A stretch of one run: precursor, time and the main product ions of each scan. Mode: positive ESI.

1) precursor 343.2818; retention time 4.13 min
| m/z | rel. int. |
|---|---|
| 110.0697 | 100 |
| 129.1004 | 71 |
| 120.0796 | 67 |
| 136.0742 | 48 |
| 147.0769 | 41 |
| 175.1176 | 41 |
| 127.0845 | 40 |
| 211.1430 | 37 |
| 185.1649 | 37 |
| 244.1289 | 35 |
| 99.0886 | 35 |
| 141.1012 | 33 |
| 134.0949 | 31 |
| 170.0588 | 31 |
| 130.0865 | 29 |
| 100.0745 | 28 |
| 130.0639 | 28 |
| 272.1695 | 28 |
| 128.0719 | 27 |
| 147.1110 | 27 |
| 326.2005 | 27 |
| 96.0795 | 27 |

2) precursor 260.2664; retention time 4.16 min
| m/z | rel. int. |
|---|---|
| 183.0914 | 100 |
| 129.0683 | 24 |
| 156.0800 | 23 |
| 128.0607 | 16 |
| 184.0949 | 14 |
| 154.0643 | 7 |
| 117.0556 | 5 |
| 155.0697 | 5 |
| 130.0671 | 5 |
| 181.0755 | 5 |
| 95.0841 | 4 |
| 112.0858 | 4 |

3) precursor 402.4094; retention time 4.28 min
| m/z | rel. int. |
|---|---|
| 110.0693 | 100 |
| 120.0795 | 85 |
| 217.1209 | 73 |
| 183.1487 | 59 |
| 211.1446 | 56 |
| 244.1285 | 56 |
| 213.0739 | 54 |
| 129.1019 | 47 |
| 244.1667 | 43 |
| 167.0822 | 41 |
| 136.0736 | 38 |
| 229.1558 | 37 |
| 130.0481 | 35 |
| 116.0676 | 34 |
| 159.0768 | 34 |
| 341.2659 | 33 |
| 187.0694 | 31 |
| 169.1319 | 30 |
| 328.1671 | 28 |
| 104.0516 | 27 |
| 181.0957 | 27 |
| 226.1549 | 26 |

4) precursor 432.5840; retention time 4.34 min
| m/z | rel. int. |
|---|---|
| 229.1550 | 100 |
| 201.1233 | 97 |
| 314.2075 | 84 |
| 116.0687 | 62 |
| 244.1299 | 62 |
| 244.1648 | 57 |
| 429.7372 | 57 |
| 129.1013 | 56 |
| 429.2726 | 55 |
| 226.1542 | 52 |
| 430.2528 | 48 |
| 302.1602 | 48 |
| 348.2287 | 41 |
| 430.1344 | 36 |
| 430.2220 | 36 |
| 173.1292 | 36 |
| 308.6929 | 36 |
| 364.6816 | 32 |
| 149.0227 | 29 |
| 340.1310 | 28 |
| 217.1292 | 28 |
| 120.0797 | 28 |

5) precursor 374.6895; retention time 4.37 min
| m/z | rel. int. |
|---|---|
| 244.1650 | 100 |
| 167.0816 | 96 |
| 185.0921 | 47 |
| 147.1118 | 34 |
| 102.0534 | 26 |
| 217.1329 | 25 |
| 233.0955 | 25 |
| 130.0847 | 22 |
| 129.1006 | 21 |
| 104.0510 | 21 |
| 120.0792 | 20 |
| 245.1282 | 16 |
| 168.0849 | 12 |
| 245.1677 | 12 |
| 226.1545 | 11 |
| 122.0592 | 10 |
| 110.0698 | 7 |
| 218.1374 | 6 |
| 140.0685 | 5 |
| 139.0851 | 5 |
| 101.1054 | 4 |

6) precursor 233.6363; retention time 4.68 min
| m/z | rel. int. |
|---|---|
| 159.0440 | 100 |
| 215.1065 | 90 |
| 200.1029 | 59 |
| 158.0810 | 53 |
| 232.1328 | 53 |
| 217.1293 | 44 |
| 149.0586 | 28 |
| 139.0853 | 27 |
| 198.1348 | 21 |
| 103.0525 | 21 |
| 181.1079 | 20 |
| 112.0850 | 20 |
| 152.0806 | 19 |
| 122.0587 | 18 |
| 131.0481 | 18 |
| 173.0601 | 17 |
| 133.0637 | 16 |
| 182.0920 | 15 |
| 197.0956 | 14 |
| 172.1076 | 14 |
| 140.0701 | 14 |
| 176.0701 | 14 |

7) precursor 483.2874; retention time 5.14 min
| m/z | rel. int. |
|---|---|
| 215.1388 | 100 |
| 211.1440 | 11 |
| 216.1417 | 11 |
| 474.2824 | 10 |
| 183.1484 | 8 |
| 316.1867 | 8 |
| 417.7409 | 6 |
| 308.1968 | 6 |
| 474.7820 | 5 |
| 483.2859 | 5 |

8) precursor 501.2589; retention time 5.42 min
| m/z | rel. int. |
|---|---|
| 230.1135 | 100 |
| 116.0690 | 14 |
| 213.0869 | 10 |
| 231.1162 | 10 |
| 215.1390 | 7 |
| 337.2230 | 6 |
| 365.2172 | 6 |
| 136.0740 | 5 |
| 133.0596 | 4 |
| 173.1285 | 4 |

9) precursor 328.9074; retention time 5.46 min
| m/z | rel. int. |
|---|---|
| 170.0812 | 100 |
| 128.0693 | 67 |
| 188.0915 | 47 |
| 146.0799 | 10 |
| 110.0584 | 9 |
| 111.0426 | 6 |

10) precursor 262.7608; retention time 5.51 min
| m/z | rel. int. |
|---|---|
| 261.1384 | 100 |
| 183.0914 | 76 |
| 156.0791 | 12 |
| 184.0952 | 9 |
| 129.0683 | 6 |
| 95.0838 | 5 |
| 124.0745 | 5 |

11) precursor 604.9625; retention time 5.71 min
| m/z | rel. int. |
|---|---|
| 604.9630 | 100 |
| 360.1914 | 13 |
| 217.1330 | 12 |
| 340.1324 | 12 |
| 245.1285 | 11 |
| 487.2000 | 8 |
| 129.1010 | 8 |
| 342.2385 | 7 |
| 116.0696 | 7 |
| 459.2063 | 6 |
| 602.2645 | 6 |
| 230.1132 | 5 |
| 361.1939 | 4 |
| 603.2682 | 3 |
| 449.3392 | 3 |
| 403.9773 | 3 |
| 488.2026 | 3 |
| 218.1363 | 3 |
| 257.1962 | 2 |
| 211.1438 | 2 |
| 341.1357 | 2 |
| 246.1300 | 2 |

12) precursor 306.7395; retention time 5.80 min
| m/z | rel. int. |
|---|---|
| 129.1007 | 100 |
| 144.0795 | 72 |
| 120.0792 | 47 |
| 263.0814 | 17 |
| 257.1974 | 11 |
| 205.1329 | 9 |
| 130.1032 | 8 |
| 95.0839 | 8 |
| 139.0852 | 7 |
| 121.0829 | 7 |
| 145.0821 | 6 |
| 112.0743 | 6 |
| 101.1052 | 6 |
| 103.0530 | 6 |
| 111.0894 | 5 |
| 117.0684 | 4 |
| 161.1070 | 4 |
| 195.1496 | 4 |

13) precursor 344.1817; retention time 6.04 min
| m/z | rel. int. |
|---|---|
| 129.1008 | 100 |
| 120.0791 | 16 |
| 95.0836 | 13 |
| 171.1490 | 11 |
| 98.0587 | 8 |
| 159.0591 | 8 |
| 132.0448 | 8 |
| 238.1544 | 8 |
| 261.1262 | 7 |
| 143.1167 | 7 |
| 223.1215 | 6 |
| 132.1013 | 6 |
| 130.0640 | 6 |
| 199.1432 | 6 |
| 141.1009 | 6 |
| 257.1960 | 5 |
| 109.0984 | 5 |
| 245.1283 | 5 |
| 142.0863 | 5 |
| 285.1225 | 5 |
| 193.1338 | 5 |
| 101.1047 | 5 |

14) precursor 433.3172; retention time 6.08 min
| m/z | rel. int. |
|---|---|
| 221.1646 | 100 |
| 213.1594 | 91 |
| 185.1649 | 69 |
| 122.0948 | 40 |
| 312.2280 | 25 |
| 222.1673 | 14 |
| 199.1434 | 13 |
| 105.0680 | 13 |
| 171.1493 | 13 |
| 433.3168 | 12 |
| 214.1624 | 9 |
| 186.1677 | 8 |
| 129.1011 | 7 |
| 320.2343 | 6 |
| 100.0734 | 5 |
| 313.2313 | 4 |

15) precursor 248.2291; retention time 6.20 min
| m/z | rel. int. |
|---|---|
| 129.1012 | 100 |
| 120.0431 | 79 |
| 95.0836 | 17 |
| 109.0997 | 11 |
| 101.1061 | 11 |
| 121.0466 | 8 |
| 139.0866 | 7 |
| 195.1487 | 7 |
| 124.0747 | 6 |
| 240.1702 | 6 |
| 130.0646 | 6 |
| 130.1056 | 5 |
| 121.0999 | 5 |
| 242.9233 | 5 |
| 245.1298 | 5 |
| 141.1001 | 5 |
| 98.0947 | 4 |
| 223.1455 | 4 |
| 153.1004 | 4 |

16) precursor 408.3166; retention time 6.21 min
| m/z | rel. int. |
|---|---|
| 408.3159 | 100 |
| 250.1432 | 41 |
| 232.1324 | 9 |
| 158.0806 | 9 |
| 251.1458 | 9 |
| 129.1000 | 8 |
| 397.2966 | 7 |
| 405.2019 | 4 |
| 328.9068 | 4 |
| 402.9757 | 4 |
| 329.2401 | 3 |
| 404.3055 | 3 |
| 397.9646 | 3 |
| 402.3072 | 3 |
| 385.2927 | 3 |
| 401.2998 | 3 |
| 406.2049 | 3 |
| 403.3017 | 2 |
| 233.1185 | 2 |
| 401.9691 | 2 |
| 229.1537 | 2 |
| 403.9767 | 2 |

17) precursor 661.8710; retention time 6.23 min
| m/z | rel. int. |
|---|---|
| 245.1136 | 100 |
| 335.1938 | 27 |
| 353.2039 | 25 |
| 425.3130 | 21 |
| 383.2305 | 20 |
| 229.1539 | 20 |
| 246.1165 | 14 |
| 312.2293 | 12 |
| 496.3103 | 11 |
| 583.3225 | 11 |
| 584.3221 | 9 |
| 244.1299 | 8 |
| 529.2980 | 8 |
| 661.8732 | 7 |
| 230.1571 | 7 |
| 397.2471 | 7 |
| 116.0709 | 6 |
| 286.1763 | 6 |
| 230.1150 | 6 |
| 360.1884 | 5 |
| 148.0595 | 5 |
| 384.2306 | 5 |

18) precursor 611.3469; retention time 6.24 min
| m/z | rel. int. |
|---|---|
| 245.1132 | 100 |
| 499.2935 | 52 |
| 499.7971 | 42 |
| 116.0692 | 36 |
| 215.1390 | 34 |
| 201.1238 | 34 |
| 230.1132 | 32 |
| 441.7637 | 21 |
| 608.3118 | 20 |
| 335.1933 | 20 |
| 244.1290 | 20 |
| 229.1526 | 19 |
| 607.3057 | 17 |
| 442.2643 | 17 |
| 246.1156 | 15 |
| 212.1029 | 14 |
| 287.1503 | 14 |
| 295.1870 | 13 |
| 326.2069 | 13 |
| 611.3432 | 11 |
| 395.2656 | 11 |
| 500.2961 | 10 |

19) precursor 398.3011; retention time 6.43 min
| m/z | rel. int. |
|---|---|
| 170.0809 | 100 |
| 129.1005 | 85 |
| 229.1552 | 66 |
| 128.0689 | 48 |
| 159.0917 | 36 |
| 188.0898 | 35 |
| 130.0634 | 35 |
| 329.1802 | 34 |
| 394.2339 | 33 |
| 394.2020 | 33 |
| 109.0987 | 24 |
| 395.2306 | 24 |
| 116.0702 | 19 |
| 223.1448 | 19 |
| 171.0865 | 19 |
| 398.2994 | 19 |
| 199.1434 | 18 |
| 394.7198 | 18 |
| 396.2833 | 18 |
| 136.0745 | 18 |
| 394.7657 | 17 |
| 333.1901 | 16 |

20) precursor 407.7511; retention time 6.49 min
| m/z | rel. int. |
|---|---|
| 393.7527 | 100 |
| 407.7499 | 91 |
| 250.1430 | 84 |
| 120.0793 | 82 |
| 358.2159 | 68 |
| 351.2075 | 68 |
| 101.0693 | 65 |
| 344.2188 | 58 |
| 337.2114 | 58 |
| 399.2391 | 47 |
| 329.7232 | 45 |
| 232.1336 | 43 |
| 394.2538 | 43 |
| 280.1895 | 42 |
| 385.2400 | 39 |
| 301.6734 | 30 |
| 279.1632 | 29 |
| 228.1411 | 29 |
| 351.7093 | 29 |
| 337.7122 | 28 |
| 273.1812 | 26 |
| 158.0813 | 24 |

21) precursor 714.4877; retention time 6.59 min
| m/z | rel. int. |
|---|---|
| 251.1745 | 100 |
| 326.2443 | 98 |
| 439.3260 | 95 |
| 229.1542 | 73 |
| 360.1898 | 47 |
| 447.2121 | 39 |
| 244.1265 | 37 |
| 487.2020 | 29 |
| 129.1006 | 27 |
| 185.1635 | 25 |
| 440.3356 | 25 |
| 200.1389 | 24 |
| 326.2116 | 21 |
| 327.2441 | 18 |
| 196.1327 | 18 |
| 139.0853 | 14 |
| 245.1113 | 14 |
| 281.2232 | 13 |
| 183.1469 | 13 |
| 101.0697 | 12 |
| 263.1341 | 12 |
| 252.1754 | 11 |

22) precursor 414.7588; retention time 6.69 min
| m/z | rel. int. |
|---|---|
| 414.7583 | 100 |
| 120.0794 | 94 |
| 400.7609 | 81 |
| 351.2265 | 56 |
| 101.0691 | 55 |
| 365.2235 | 43 |
| 280.1891 | 41 |
| 358.2163 | 40 |
| 406.2471 | 36 |
| 401.2627 | 34 |
| 336.7311 | 34 |
| 339.1778 | 32 |
| 358.7174 | 26 |
| 392.2481 | 25 |
| 405.7530 | 24 |
| 351.7279 | 24 |
| 308.6815 | 23 |
| 228.1448 | 22 |
| 344.2191 | 21 |
| 365.7251 | 20 |
| 356.2041 | 20 |
| 286.1720 | 19 |

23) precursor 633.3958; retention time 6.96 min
| m/z | rel. int. |
|---|---|
| 326.2433 | 100 |
| 439.3269 | 93 |
| 440.3305 | 28 |
| 327.2478 | 24 |
| 196.1320 | 22 |
| 213.1590 | 20 |
| 185.1646 | 10 |
| 142.0862 | 9 |
| 129.1016 | 8 |
| 147.0760 | 4 |
| 441.3397 | 4 |
| 301.2435 | 4 |
| 133.0849 | 4 |
| 290.1958 | 4 |

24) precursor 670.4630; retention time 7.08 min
| m/z | rel. int. |
|---|---|
| 411.2961 | 100 |
| 298.2126 | 98 |
| 412.2996 | 23 |
| 299.2161 | 18 |
| 196.1336 | 17 |
| 185.1280 | 11 |

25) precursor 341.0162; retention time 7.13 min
| m/z | rel. int. |
|---|---|
| 129.1011 | 100 |
| 144.0795 | 86 |
| 312.2280 | 59 |
| 260.1749 | 53 |
| 161.1076 | 31 |
| 213.1591 | 26 |
| 323.2309 | 23 |
| 95.0834 | 23 |
| 328.9057 | 15 |
| 257.1963 | 15 |
| 196.1323 | 14 |
| 199.1451 | 14 |
| 330.0083 | 13 |
| 330.2591 | 13 |
| 261.1780 | 11 |
| 338.2665 | 10 |
| 109.0990 | 10 |
| 313.2311 | 10 |
| 326.2458 | 10 |
| 155.1418 | 9 |
| 329.2424 | 9 |
| 145.0825 | 9 |

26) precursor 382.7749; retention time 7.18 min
| m/z | rel. int. |
|---|---|
| 286.1468 | 100 |
| 120.0791 | 26 |
| 214.1438 | 22 |
| 188.1463 | 18 |
| 287.1495 | 16 |
| 166.0867 | 16 |
| 129.1010 | 14 |
| 186.1482 | 12 |
| 109.0993 | 11 |
| 95.0836 | 11 |
| 382.7724 | 8 |
| 375.3482 | 8 |
| 235.1083 | 7 |
| 374.0180 | 6 |
| 365.9589 | 6 |
| 338.2657 | 6 |
| 353.3335 | 5 |
| 367.2633 | 5 |
| 291.3067 | 5 |
| 150.0899 | 5 |
| 282.1557 | 5 |
| 217.0959 | 5 |

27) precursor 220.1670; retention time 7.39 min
| m/z | rel. int. |
|---|---|
| 105.0683 | 100 |
| 165.0541 | 40 |
| 122.0977 | 21 |
| 121.0644 | 21 |
| 95.0834 | 18 |
| 188.1446 | 15 |
| 175.1104 | 14 |
| 97.0623 | 13 |
| 96.0780 | 12 |
| 132.9573 | 12 |
| 109.0989 | 12 |
| 135.1153 | 11 |
| 106.0701 | 11 |
| 101.0390 | 10 |
| 110.0659 | 9 |
| 123.0790 | 9 |
| 212.2625 | 9 |
| 173.1686 | 9 |
| 128.1398 | 9 |
| 207.0324 | 9 |
| 98.0932 | 9 |
| 124.1113 | 9 |

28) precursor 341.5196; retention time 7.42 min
| m/z | rel. int. |
|---|---|
| 129.1009 | 100 |
| 95.0838 | 28 |
| 328.9061 | 25 |
| 323.2308 | 24 |
| 257.1971 | 16 |
| 155.1420 | 12 |
| 329.2404 | 12 |
| 333.7632 | 11 |
| 326.2444 | 9 |
| 303.2360 | 7 |
| 216.1346 | 6 |
| 302.9848 | 6 |

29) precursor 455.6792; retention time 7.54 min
| m/z | rel. int. |
|---|---|
| 444.3485 | 100 |
| 444.6823 | 55 |
| 453.6908 | 32 |
| 129.1017 | 30 |
| 449.3513 | 28 |
| 449.0181 | 26 |
| 454.0262 | 23 |
| 453.3484 | 19 |
| 380.2837 | 19 |
| 449.6818 | 18 |
| 445.0165 | 15 |
| 95.0841 | 12 |
| 453.0203 | 10 |
| 448.3450 | 8 |
| 438.6735 | 7 |
| 374.2820 | 7 |
| 380.9530 | 7 |
| 340.2593 | 6 |
| 397.9697 | 6 |
| 393.2975 | 6 |
| 384.9585 | 6 |
| 385.2903 | 5 |

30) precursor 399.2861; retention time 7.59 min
| m/z | rel. int. |
|---|---|
| 144.0797 | 100 |
| 326.2437 | 95 |
| 161.1075 | 29 |
| 260.1757 | 24 |
| 327.2469 | 19 |
| 213.1591 | 17 |
| 220.1681 | 11 |
| 145.0828 | 10 |
| 227.1755 | 9 |
| 185.1646 | 8 |
| 196.1336 | 8 |
| 129.1022 | 7 |
| 142.0844 | 5 |
| 114.0911 | 4 |
| 150.1290 | 4 |

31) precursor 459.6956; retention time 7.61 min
| m/z | rel. int. |
|---|---|
| 459.6942 | 100 |
| 449.0196 | 92 |
| 449.3541 | 74 |
| 449.6882 | 31 |
| 450.0228 | 15 |
| 453.0224 | 10 |
| 453.3549 | 9 |
| 129.1002 | 9 |
| 398.3049 | 8 |
| 397.9698 | 7 |
| 455.6909 | 6 |
| 454.0251 | 5 |
| 453.6924 | 5 |
| 443.0147 | 5 |
| 458.0267 | 5 |
| 443.6793 | 5 |
| 456.0222 | 5 |
| 374.2835 | 4 |
| 95.0839 | 4 |
| 457.6915 | 4 |

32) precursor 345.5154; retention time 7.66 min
| m/z | rel. int. |
|---|---|
| 323.2312 | 100 |
| 129.1010 | 73 |
| 337.0173 | 61 |
| 337.2668 | 47 |
| 298.7288 | 44 |
| 298.9792 | 30 |
| 95.0836 | 21 |
| 323.8999 | 17 |
| 299.2308 | 11 |
| 328.9070 | 10 |
| 317.8896 | 10 |
| 257.1970 | 10 |
| 329.2410 | 7 |
| 337.7690 | 6 |
| 130.1039 | 5 |
| 216.1344 | 5 |
| 109.1001 | 5 |
| 295.2255 | 5 |
| 317.2270 | 4 |

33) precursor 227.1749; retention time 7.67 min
| m/z | rel. int. |
|---|---|
| 224.2372 | 100 |
| 95.0835 | 68 |
| 181.0976 | 49 |
| 165.0555 | 40 |
| 132.0434 | 39 |
| 121.0639 | 39 |
| 145.9291 | 38 |
| 166.0572 | 33 |
| 224.1281 | 29 |
| 211.2035 | 28 |
| 130.0632 | 27 |
| 186.1826 | 22 |
| 117.9338 | 21 |
| 163.9383 | 20 |
| 158.0597 | 19 |
| 156.0783 | 19 |
| 119.0487 | 16 |
| 133.1009 | 16 |
| 142.9262 | 15 |
| 101.9382 | 13 |
| 111.0421 | 13 |
| 223.2252 | 13 |

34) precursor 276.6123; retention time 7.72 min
| m/z | rel. int. |
|---|---|
| 129.1010 | 100 |
| 242.9257 | 57 |
| 95.0839 | 23 |
| 257.1968 | 17 |
| 243.1775 | 15 |
| 259.1227 | 9 |
| 101.1060 | 8 |
| 130.1041 | 7 |
| 233.9155 | 7 |
| 109.0993 | 6 |
| 238.9195 | 6 |
| 240.1701 | 6 |
| 234.1631 | 5 |
| 195.1486 | 5 |
| 245.8468 | 5 |
| 222.1593 | 5 |
| 238.1709 | 4 |
| 269.8141 | 4 |

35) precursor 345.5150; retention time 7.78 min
| m/z | rel. int. |
|---|---|
| 337.0162 | 100 |
| 337.2672 | 81 |
| 129.1008 | 50 |
| 323.2306 | 48 |
| 298.7282 | 23 |
| 298.9792 | 18 |
| 95.0837 | 14 |
| 337.7682 | 11 |
| 323.8988 | 7 |
| 317.8897 | 6 |
| 299.2299 | 6 |
| 109.0993 | 6 |
| 332.7606 | 5 |
| 257.1972 | 4 |

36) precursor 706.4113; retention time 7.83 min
| m/z | rel. int. |
|---|---|
| 706.4116 | 100 |
| 405.2012 | 19 |
| 449.2393 | 7 |
| 229.1539 | 7 |
| 129.1017 | 6 |
| 675.0247 | 6 |
| 673.5273 | 6 |
| 250.1430 | 5 |
| 406.2063 | 5 |
| 340.2588 | 5 |
| 326.2458 | 5 |
| 175.1140 | 4 |
| 232.1326 | 4 |
| 131.0879 | 4 |
| 704.4322 | 4 |
| 377.1959 | 3 |
| 185.1275 | 3 |
| 133.0843 | 3 |
| 453.3408 | 3 |
| 156.0650 | 3 |
| 439.3275 | 3 |
| 191.1275 | 3 |

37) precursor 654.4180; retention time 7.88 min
| m/z | rel. int. |
|---|---|
| 230.1128 | 100 |
| 159.0768 | 40 |
| 575.3871 | 36 |
| 298.2118 | 34 |
| 575.8885 | 27 |
| 609.8931 | 26 |
| 177.1118 | 24 |
| 581.4032 | 23 |
| 141.0636 | 21 |
| 610.3937 | 21 |
| 490.3319 | 21 |
| 430.2318 | 18 |
| 525.8693 | 18 |
| 240.1325 | 18 |
| 614.3511 | 18 |
| 397.2781 | 17 |
| 468.3208 | 16 |
| 650.3179 | 16 |
| 133.0842 | 15 |
| 582.4012 | 14 |
| 530.8599 | 14 |
| 482.3334 | 13 |

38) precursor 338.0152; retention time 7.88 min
| m/z | rel. int. |
|---|---|
| 129.1012 | 100 |
| 323.2290 | 33 |
| 95.0847 | 31 |
| 257.1960 | 20 |
| 109.0991 | 17 |
| 227.1737 | 16 |
| 323.8995 | 14 |
| 328.9057 | 12 |
| 332.7630 | 11 |
| 215.1061 | 11 |
| 338.0157 | 10 |
| 221.1651 | 10 |
| 97.0982 | 10 |

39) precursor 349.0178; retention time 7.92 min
| m/z | rel. int. |
|---|---|
| 340.7712 | 100 |
| 323.2308 | 94 |
| 129.1008 | 82 |
| 298.7285 | 48 |
| 349.0175 | 47 |
| 341.0218 | 44 |
| 298.9795 | 32 |
| 95.0839 | 18 |
| 299.2304 | 15 |
| 323.8987 | 15 |
| 317.8893 | 11 |
| 341.2716 | 11 |
| 109.0994 | 7 |
| 311.8813 | 7 |
| 344.2677 | 6 |
| 337.0166 | 6 |
| 257.1973 | 6 |
| 130.1041 | 6 |
| 318.2233 | 6 |
| 337.2670 | 5 |
| 345.2725 | 5 |

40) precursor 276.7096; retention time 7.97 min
| m/z | rel. int. |
|---|---|
| 129.1011 | 100 |
| 159.0920 | 29 |
| 95.0839 | 19 |
| 257.1961 | 15 |
| 130.1034 | 13 |
| 101.1057 | 13 |
| 139.0851 | 10 |
| 195.1491 | 9 |
| 205.1322 | 9 |
| 222.1590 | 9 |
| 199.0856 | 7 |
| 240.1710 | 6 |
| 181.0752 | 6 |
| 127.0846 | 5 |
| 111.0903 | 5 |
| 259.1230 | 5 |
| 171.0898 | 5 |
| 160.0939 | 5 |
| 150.1272 | 4 |
| 223.1430 | 4 |

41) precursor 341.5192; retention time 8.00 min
| m/z | rel. int. |
|---|---|
| 129.1010 | 100 |
| 95.0839 | 30 |
| 328.9067 | 28 |
| 323.2303 | 23 |
| 257.1978 | 19 |
| 155.1415 | 17 |
| 329.2413 | 13 |
| 240.2314 | 8 |
| 109.0995 | 7 |
| 337.2635 | 7 |

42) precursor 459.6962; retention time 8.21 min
| m/z | rel. int. |
|---|---|
| 459.6948 | 100 |
| 456.0115 | 8 |
| 455.6786 | 8 |
| 444.6827 | 7 |
| 444.3459 | 6 |
| 442.6732 | 5 |
| 453.3503 | 5 |
| 456.3449 | 4 |
| 453.6854 | 4 |
| 449.0154 | 4 |
| 448.3436 | 4 |
| 448.6756 | 4 |
| 454.0201 | 4 |
| 384.9575 | 4 |
| 454.3517 | 3 |
| 453.0159 | 3 |
| 129.1007 | 3 |
| 454.6752 | 3 |
| 385.2890 | 2 |
| 445.0185 | 2 |
| 120.0791 | 2 |
| 133.0845 | 2 |

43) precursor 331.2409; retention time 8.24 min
| m/z | rel. int. |
|---|---|
| 130.0850 | 100 |
| 129.1011 | 78 |
| 104.0512 | 21 |
| 124.0747 | 20 |
| 95.0844 | 16 |
| 131.0886 | 13 |
| 172.1734 | 12 |
| 137.0698 | 11 |
| 109.0996 | 11 |
| 150.0578 | 10 |
| 96.0845 | 10 |
| 144.0796 | 10 |
| 153.0988 | 10 |
| 143.1164 | 9 |
| 179.0812 | 9 |
| 98.0581 | 9 |
| 268.1731 | 9 |
| 240.7341 | 8 |
| 280.6990 | 8 |
| 141.1246 | 8 |
| 102.0891 | 7 |
| 112.0762 | 7 |

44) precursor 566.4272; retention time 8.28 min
| m/z | rel. int. |
|---|---|
| 133.0848 | 100 |
| 124.0784 | 78 |
| 102.0658 | 74 |
| 177.1118 | 55 |
| 131.0877 | 31 |
| 109.0739 | 29 |
| 196.1336 | 21 |
| 153.1004 | 19 |
| 129.0922 | 18 |
| 103.0733 | 18 |
| 146.0926 | 17 |
| 449.3528 | 17 |
| 340.2571 | 15 |
| 147.0993 | 15 |
| 175.1152 | 14 |
| 221.1373 | 13 |
| 566.4311 | 13 |
| 459.6917 | 13 |
| 168.1065 | 13 |
| 173.1003 | 12 |
| 449.0208 | 12 |
| 235.1541 | 12 |

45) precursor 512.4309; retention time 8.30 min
| m/z | rel. int. |
|---|---|
| 512.4312 | 100 |
| 133.0848 | 34 |
| 129.1008 | 23 |
| 124.0786 | 22 |
| 177.1114 | 22 |
| 147.1160 | 18 |
| 494.4218 | 15 |
| 102.0662 | 14 |
| 146.0928 | 12 |
| 109.0741 | 10 |
| 459.3828 | 10 |
| 116.0821 | 9 |
| 107.0839 | 9 |
| 131.0858 | 8 |
| 95.0848 | 7 |
| 191.1273 | 7 |
| 190.1188 | 6 |
| 103.0735 | 6 |
| 168.1071 | 6 |
| 153.1015 | 6 |
| 449.3559 | 6 |
| 257.1972 | 6 |

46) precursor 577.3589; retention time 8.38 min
| m/z | rel. int. |
|---|---|
| 120.0791 | 100 |
| 233.1643 | 29 |
| 203.1387 | 28 |
| 230.1175 | 23 |
| 261.1591 | 21 |
| 377.1855 | 21 |
| 133.0845 | 19 |
| 343.2006 | 15 |
| 350.2061 | 13 |
| 177.1122 | 9 |
| 121.0821 | 8 |
| 124.0795 | 8 |
| 349.1905 | 7 |
| 217.1551 | 6 |
| 357.2171 | 6 |
| 202.1229 | 5 |
| 102.0653 | 5 |
| 109.0732 | 5 |
| 361.2140 | 4 |
| 131.0869 | 4 |
| 147.0790 | 4 |
| 378.1887 | 4 |

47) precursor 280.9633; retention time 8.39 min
| m/z | rel. int. |
|---|---|
| 129.1009 | 100 |
| 242.9249 | 63 |
| 280.9627 | 58 |
| 279.2426 | 48 |
| 95.0837 | 33 |
| 257.1972 | 24 |
| 243.1759 | 24 |
| 276.9572 | 20 |
| 279.0918 | 16 |
| 238.9193 | 14 |
| 171.1139 | 14 |
| 258.2000 | 13 |
| 130.1059 | 10 |
| 276.7064 | 9 |
| 240.1714 | 9 |
| 101.0403 | 8 |
| 101.1065 | 7 |

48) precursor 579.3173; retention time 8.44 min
| m/z | rel. int. |
|---|---|
| 133.0846 | 100 |
| 120.0789 | 86 |
| 124.0788 | 46 |
| 177.1116 | 43 |
| 102.0654 | 40 |
| 203.1383 | 38 |
| 131.0877 | 36 |
| 146.0927 | 30 |
| 350.2067 | 27 |
| 109.0742 | 27 |
| 191.1276 | 21 |
| 261.1610 | 17 |
| 159.0902 | 16 |
| 233.1643 | 15 |
| 147.1002 | 15 |
| 230.1179 | 15 |
| 103.0722 | 14 |
| 343.2031 | 13 |
| 377.1872 | 13 |
| 116.0812 | 12 |
| 196.1331 | 12 |
| 221.1381 | 11 |

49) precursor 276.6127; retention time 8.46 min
| m/z | rel. int. |
|---|---|
| 95.0839 | 100 |
| 120.0787 | 48 |
| 129.1014 | 46 |
| 245.1246 | 17 |
| 242.9269 | 13 |
| 196.1339 | 12 |
| 273.1249 | 9 |
| 241.1549 | 8 |
| 98.0578 | 8 |
| 233.1629 | 8 |
| 257.1981 | 8 |
| 109.0992 | 7 |
| 267.9486 | 7 |
| 238.9211 | 7 |
| 203.1338 | 6 |
| 171.1132 | 6 |
| 234.1635 | 6 |
| 96.0861 | 6 |
| 186.0905 | 6 |
| 127.0865 | 6 |
| 188.1423 | 6 |
| 158.0973 | 6 |

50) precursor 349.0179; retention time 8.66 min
| m/z | rel. int. |
|---|---|
| 349.0175 | 100 |
| 340.7711 | 81 |
| 323.2306 | 76 |
| 129.1009 | 47 |
| 341.0223 | 31 |
| 95.0837 | 20 |
| 298.7282 | 17 |
| 298.9798 | 15 |
| 294.2196 | 13 |
| 317.8893 | 12 |
| 323.8994 | 11 |
| 257.1973 | 9 |
| 341.2723 | 9 |
| 109.0991 | 8 |
| 345.7642 | 7 |
| 311.8852 | 7 |
| 171.1122 | 7 |
| 299.2286 | 6 |
| 199.1073 | 6 |
| 344.7614 | 6 |
| 316.8835 | 5 |
| 328.9061 | 5 |

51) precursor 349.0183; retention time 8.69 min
| m/z | rel. int. |
|---|---|
| 349.0173 | 100 |
| 340.7712 | 62 |
| 323.2308 | 57 |
| 129.1009 | 43 |
| 341.0223 | 27 |
| 298.7281 | 22 |
| 95.0835 | 17 |
| 298.9789 | 12 |
| 294.2218 | 10 |
| 323.8977 | 10 |
| 317.8905 | 9 |
| 341.2720 | 9 |
| 257.1980 | 8 |
| 328.9068 | 6 |
| 337.0184 | 6 |
| 171.1126 | 6 |
| 336.2647 | 5 |
| 311.8828 | 5 |
| 109.0997 | 5 |
| 336.0159 | 5 |
| 316.8847 | 5 |
| 299.2324 | 4 |

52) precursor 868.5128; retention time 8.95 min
| m/z | rel. int. |
|---|---|
| 868.5142 | 100 |
| 453.1669 | 41 |
| 454.1692 | 12 |
| 133.0850 | 7 |
| 404.2179 | 5 |
| 866.5050 | 5 |
| 455.1669 | 5 |
| 517.2983 | 4 |
| 120.0793 | 4 |
| 437.1942 | 3 |
| 824.4825 | 3 |
| 518.3086 | 3 |
| 867.0071 | 3 |
| 631.3922 | 2 |
| 257.1490 | 2 |
| 744.4767 | 2 |
| 405.2181 | 2 |
| 683.4130 | 2 |
| 743.4690 | 2 |
| 850.5075 | 2 |

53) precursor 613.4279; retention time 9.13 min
| m/z | rel. int. |
|---|---|
| 133.0844 | 100 |
| 124.0792 | 33 |
| 102.0654 | 28 |
| 131.0876 | 26 |
| 177.1124 | 25 |
| 129.0902 | 24 |
| 146.0930 | 19 |
| 109.0732 | 16 |
| 147.0986 | 16 |
| 101.0577 | 15 |
| 153.1008 | 14 |
| 151.0836 | 13 |
| 103.0734 | 12 |
| 191.1283 | 11 |
| 138.0956 | 9 |
| 117.0907 | 8 |
| 398.2629 | 8 |
| 168.1068 | 7 |
| 131.1051 | 7 |
| 127.0736 | 6 |
| 160.1071 | 6 |
| 182.1236 | 6 |

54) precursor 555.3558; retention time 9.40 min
| m/z | rel. int. |
|---|---|
| 217.1000 | 100 |
| 137.0697 | 26 |
| 196.1075 | 22 |
| 179.0816 | 14 |
| 218.1032 | 13 |
| 133.0843 | 13 |
| 98.0818 | 10 |
| 555.3578 | 9 |
| 102.0658 | 9 |
| 538.3306 | 7 |
| 171.0955 | 7 |
| 137.1052 | 5 |
| 160.1091 | 4 |
| 339.2619 | 4 |

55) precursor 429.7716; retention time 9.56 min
| m/z | rel. int. |
|---|---|
| 136.0745 | 100 |
| 203.1398 | 87 |
| 95.0835 | 74 |
| 267.1699 | 71 |
| 196.1332 | 59 |
| 348.1895 | 45 |
| 227.1750 | 44 |
| 119.0844 | 39 |
| 316.2228 | 35 |
| 168.1382 | 29 |
| 277.1520 | 25 |
| 268.1728 | 25 |
| 137.0765 | 23 |
| 207.1145 | 18 |
| 135.0783 | 18 |
| 249.1577 | 17 |
| 235.1069 | 16 |
| 239.1745 | 15 |
| 321.1829 | 15 |
| 390.2419 | 15 |
| 133.0857 | 14 |
| 302.6927 | 14 |

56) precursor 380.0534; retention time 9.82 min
| m/z | rel. int. |
|---|---|
| 380.0518 | 100 |
| 129.1010 | 82 |
| 375.8028 | 64 |
| 95.0836 | 50 |
| 337.2632 | 41 |
| 374.9434 | 40 |
| 376.0518 | 37 |
| 155.1418 | 30 |
| 375.2782 | 24 |
| 109.1001 | 20 |
| 372.0453 | 17 |
| 376.3046 | 16 |
| 333.7605 | 14 |
| 137.1312 | 14 |
| 323.2305 | 12 |

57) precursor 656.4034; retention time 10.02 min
| m/z | rel. int. |
|---|---|
| 656.4036 | 100 |
| 645.4153 | 59 |
| 645.9175 | 47 |
| 298.2119 | 40 |
| 185.1282 | 29 |
| 581.4023 | 28 |
| 596.3396 | 25 |
| 397.2808 | 20 |
| 369.2848 | 17 |
| 171.1128 | 16 |
| 157.1336 | 16 |
| 468.3189 | 14 |
| 133.0836 | 13 |
| 284.1968 | 13 |
| 646.9148 | 12 |
| 646.4218 | 12 |
| 560.3648 | 10 |
| 299.2179 | 10 |
| 355.2334 | 10 |
| 560.8595 | 9 |
| 600.8868 | 9 |
| 113.0701 | 9 |

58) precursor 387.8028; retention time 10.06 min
| m/z | rel. int. |
|---|---|
| 129.1010 | 100 |
| 95.0834 | 32 |
| 257.1978 | 14 |
| 323.2323 | 9 |
| 101.1056 | 8 |
| 222.1610 | 8 |
| 368.2668 | 7 |
| 109.0990 | 7 |
| 240.1687 | 6 |
| 130.1037 | 5 |
| 171.1117 | 4 |
| 317.8889 | 4 |
| 195.1495 | 4 |

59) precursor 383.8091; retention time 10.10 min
| m/z | rel. int. |
|---|---|
| 129.1009 | 100 |
| 95.0833 | 27 |
| 257.1961 | 11 |
| 109.0996 | 9 |
| 222.1595 | 7 |
| 101.1052 | 6 |
| 216.1332 | 6 |
| 374.9434 | 5 |
| 130.1051 | 5 |
| 205.1326 | 5 |
| 240.1709 | 5 |
| 195.1489 | 4 |
| 153.1000 | 4 |
| 380.2859 | 4 |
| 139.0844 | 4 |

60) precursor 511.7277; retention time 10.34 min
| m/z | rel. int. |
|---|---|
| 511.7294 | 100 |
| 500.3984 | 61 |
| 500.7332 | 59 |
| 501.0662 | 28 |
| 429.3185 | 16 |
| 505.0706 | 9 |
| 501.3989 | 9 |
| 510.0742 | 9 |
| 449.3464 | 9 |
| 509.7419 | 8 |
| 504.3953 | 7 |
| 449.6811 | 5 |
| 494.7250 | 5 |
| 430.3235 | 5 |
| 499.7311 | 4 |
| 505.4045 | 4 |
| 499.3958 | 4 |
| 500.0641 | 4 |
| 504.7239 | 3 |
| 489.7268 | 3 |
| 426.3310 | 3 |
| 450.0126 | 3 |

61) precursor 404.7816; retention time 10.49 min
| m/z | rel. int. |
|---|---|
| 267.1699 | 100 |
| 95.0838 | 86 |
| 203.1387 | 83 |
| 227.1751 | 54 |
| 196.1329 | 53 |
| 380.2540 | 42 |
| 185.1282 | 36 |
| 199.1801 | 34 |
| 298.2121 | 32 |
| 398.2646 | 25 |
| 316.2231 | 25 |
| 157.1331 | 23 |
| 168.1382 | 22 |
| 268.1711 | 20 |
| 239.1752 | 17 |
| 340.2587 | 16 |
| 271.2017 | 13 |
| 381.2552 | 12 |
| 285.1806 | 11 |
| 387.2605 | 10 |
| 204.1427 | 9 |
| 311.2073 | 8 |

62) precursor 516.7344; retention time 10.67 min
| m/z | rel. int. |
|---|---|
| 505.0691 | 100 |
| 505.4035 | 85 |
| 129.1010 | 84 |
| 505.7404 | 44 |
| 95.0842 | 33 |
| 516.7295 | 22 |
| 494.3912 | 22 |
| 506.0732 | 20 |
| 460.3145 | 16 |
| 499.0654 | 16 |
| 509.4067 | 16 |
| 443.3411 | 14 |
| 494.7278 | 12 |
| 257.1966 | 12 |
| 454.3532 | 12 |
| 493.7251 | 10 |
| 449.3459 | 10 |
| 498.3905 | 9 |
| 475.8296 | 9 |
| 430.3283 | 8 |
| 461.3170 | 8 |
| 504.7276 | 8 |

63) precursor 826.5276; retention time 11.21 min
| m/z | rel. int. |
|---|---|
| 488.2755 | 100 |
| 826.5310 | 88 |
| 489.2790 | 27 |
| 407.2161 | 12 |
| 310.1750 | 11 |
| 211.1078 | 10 |
| 381.2129 | 9 |
| 137.0708 | 8 |
| 196.1078 | 7 |
| 389.2063 | 6 |
| 282.1807 | 5 |
| 490.2802 | 5 |
| 250.1450 | 5 |
| 419.2188 | 4 |
| 151.1225 | 4 |
| 494.2948 | 4 |
| 206.0803 | 4 |

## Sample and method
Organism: Xenorhabdus
Instrument: impact
Preparation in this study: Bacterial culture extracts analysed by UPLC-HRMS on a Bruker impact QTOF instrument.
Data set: Xenorhabdus Photorhabdus GoetheUni
Accession: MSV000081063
